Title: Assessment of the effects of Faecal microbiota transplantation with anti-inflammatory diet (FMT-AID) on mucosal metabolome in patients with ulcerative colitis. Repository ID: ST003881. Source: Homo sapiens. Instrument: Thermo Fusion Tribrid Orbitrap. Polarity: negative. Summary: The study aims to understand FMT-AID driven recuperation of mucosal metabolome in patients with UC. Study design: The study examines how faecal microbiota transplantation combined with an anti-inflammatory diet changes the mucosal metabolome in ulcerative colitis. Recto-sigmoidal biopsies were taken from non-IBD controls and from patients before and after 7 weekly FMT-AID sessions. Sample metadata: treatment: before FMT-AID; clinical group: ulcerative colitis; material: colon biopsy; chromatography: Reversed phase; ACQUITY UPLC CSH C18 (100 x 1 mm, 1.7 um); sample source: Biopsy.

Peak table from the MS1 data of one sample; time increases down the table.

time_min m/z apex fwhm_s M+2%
0.11 91.0035 5.3e6 9 -
0.17 91.0035 5.2e6 7 -
0.17 75.0086 6.7e5 11 -
0.26 116.9284 1.6e6 7 -
0.26 173.9261 1.4e5 21 -
0.29 91.0035 5.3e6 44 -
0.29 89.0242 1.4e6 35 -
0.38 115.9205 2.3e5 20 -
0.41 116.9284 1.8e6 16 -
0.41 75.0086 7.6e5 25 -
0.41 117.9285 2.0e5 23 -
0.44 100.9334 2.0e5 20 -
0.44 144.9233 1.8e5 20 -
0.50 275.9062 2.4e5 7 -
0.52 158.9785 4.9e6 9 14
0.52 288.9366 9.9e5 5 -
0.52 159.9792 6.0e5 9 -
0.52 130.9835 4.8e5 9 -
0.52 128.9591 2.0e5 7 -
0.52 304.9141 1.4e5 7 -
0.52 132.9233 1.3e5 9 -
0.55 226.9660 1.5e6 9 14
0.55 378.9147 7.5e5 5 -
0.55 294.9535 6.3e5 7 -
0.55 394.8887 5.5e5 5 -
0.55 310.9273 5.4e5 7 -
0.55 242.9401 4.7e5 5 -
0.55 242.9435 4.4e5 9 -
0.55 362.9409 4.2e5 7 -
0.55 227.9668 1.9e5 9 -
0.55 326.9011 1.6e5 5 -
0.55 258.9175 1.6e5 9 -
0.58 264.9345 2.8e6 9 -
0.58 248.9605 1.7e6 7 -
0.58 180.9730 1.3e6 9 -
0.58 332.9219 1.3e6 7 -
0.58 316.9480 5.0e5 7 -
0.58 142.9960 1.6e5 7 -
0.61 112.9854 1.3e7 7 1
0.61 128.9594 7.0e6 7 7
0.61 280.9084 2.4e6 7 -
0.61 196.9469 1.1e6 7 -
0.61 366.8678 2.8e5 5 -
0.61 298.8805 1.8e5 5 -
0.64 225.0616 8.0e6 7 -
0.64 207.9992 1.0e6 7 -
0.64 154.0620 7.4e5 7 -
0.64 173.1043 6.6e5 7 -
0.64 241.0919 2.3e5 5 -
0.67 140.0117 3.7e6 9 -
0.67 228.0643 2.4e6 7 -
0.67 118.0508 1.6e6 5 -
0.67 104.0351 1.4e6 7 -
0.67 179.0560 7.8e5 9 -
0.67 168.0430 6.9e5 9 -
0.67 131.0461 6.4e5 7 -
0.67 307.0736 5.9e5 7 -
0.67 127.0511 3.2e5 5 -
0.67 323.0779 2.9e5 7 -
0.67 281.0311 1.8e5 9 -
0.67 164.9570 1.5e5 11 -
0.67 74.0246 1.5e5 7 -
0.70 146.0458 9.5e7 5 1
0.70 132.0301 1.6e7 5 1
0.70 218.0312 1.6e7 5 29
0.70 219.0276 1.3e7 5 -
0.70 262.0382 1.2e7 5 -
0.70 263.0346 8.2e6 5 -
0.70 217.0348 7.8e6 5 -
0.70 261.0419 7.3e6 5 -
0.70 128.0352 5.5e6 7 -
0.70 221.0260 4.9e6 5 -
0.70 105.0170 4.0e6 7 14
0.70 205.0140 4.0e6 5 -
0.70 306.0452 3.4e6 5 -
0.70 177.0190 3.3e6 5 -
0.70 305.0488 2.6e6 5 -
0.70 102.0559 2.5e6 5 -
0.70 260.0455 2.4e6 5 -
0.70 175.0205 2.4e6 5 -
0.70 174.0241 2.4e6 5 93
0.70 307.0415 2.0e6 5 -
0.70 214.0486 2.0e6 9 -
0.70 293.0665 1.9e6 5 -
0.70 104.0207 1.8e6 5 -
0.70 151.0225 1.8e6 5 -
0.70 249.0218 1.4e6 7 -
0.70 172.0422 1.3e6 5 -
0.70 292.0701 1.2e6 5 -
0.70 304.0525 1.0e6 5 -
0.70 336.0772 9.5e5 5 -
0.70 202.0788 9.2e5 9 -
0.70 173.0277 9.1e5 5 -
0.70 248.0247 7.9e5 5 -
0.70 150.0261 7.6e5 5 -
0.70 260.0563 7.5e5 5 -
0.70 259.0492 4.4e5 5 -
0.70 147.0427 4.0e5 5 -
0.70 192.0347 3.7e5 5 -
0.70 171.0458 3.4e5 5 -
